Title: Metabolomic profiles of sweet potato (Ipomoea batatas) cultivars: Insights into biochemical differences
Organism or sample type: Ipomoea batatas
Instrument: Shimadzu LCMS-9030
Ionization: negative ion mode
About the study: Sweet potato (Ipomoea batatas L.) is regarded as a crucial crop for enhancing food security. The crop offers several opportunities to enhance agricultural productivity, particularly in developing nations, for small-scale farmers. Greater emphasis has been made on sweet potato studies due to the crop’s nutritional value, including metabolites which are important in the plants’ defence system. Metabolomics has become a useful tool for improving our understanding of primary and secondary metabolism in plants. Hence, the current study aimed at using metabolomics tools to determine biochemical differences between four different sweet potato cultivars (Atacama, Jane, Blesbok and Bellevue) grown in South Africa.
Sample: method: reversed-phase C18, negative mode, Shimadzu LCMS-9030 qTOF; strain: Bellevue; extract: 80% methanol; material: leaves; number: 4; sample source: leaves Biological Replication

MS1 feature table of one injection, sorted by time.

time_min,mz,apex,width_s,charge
3.72,626.4574,1.4e3,3,-
3.72,527.1257,8.6e2,3,-
3.73,663.1179,3.1e3,5,1
3.73,625.4170,1.8e3,2,-
3.73,626.4025,1.7e3,1,2
3.73,625.6731,1.7e3,3,3
3.73,626.6321,1.5e3,4,-
3.73,626.3559,1.4e3,2,-
3.73,627.3468,9.8e2,4,-
3.73,625.9276,2.8e3,2,1
3.73,625.8915,1.4e3,2,-
3.74,723.1166,2.8e3,5,-
3.74,635.1633,2.7e3,3,1
3.74,626.0336,2.2e3,2,-
3.74,627.2724,1.5e3,5,-
3.74,626.7891,1.1e3,2,-
3.74,626.5457,1.0e3,1,-
3.74,627.9561,9.7e2,3,-
3.74,599.2019,9.3e2,3,-
3.74,433.1144,3.2e3,4,-
3.74,679.1850,2.0e3,3,-
3.74,625.8753,1.6e3,2,-
3.74,626.0619,1.5e3,2,-
3.74,449.1090,1.4e3,2,-
3.74,625.7671,1.3e3,3,-
3.74,485.1314,1.3e3,3,-
3.74,613.1579,3.4e3,3,1
3.74,980.2741,3.3e3,2,-
3.74,542.1369,2.6e3,4,2
3.74,526.1235,2.2e3,4,2
3.74,626.8435,2.2e3,4,-
3.74,429.1409,2.0e3,2,-
3.74,597.0807,1.3e3,4,-
3.74,977.2080,1.2e3,7,-
3.74,491.1214,1.2e3,4,-
3.74,477.1049,1.1e3,3,-
3.74,545.1295,8.2e2,2,-
3.74,953.2476,8.1e2,2,-
3.75,939.2435,2.9e3,2,-
3.75,625.0379,2.7e3,2,-
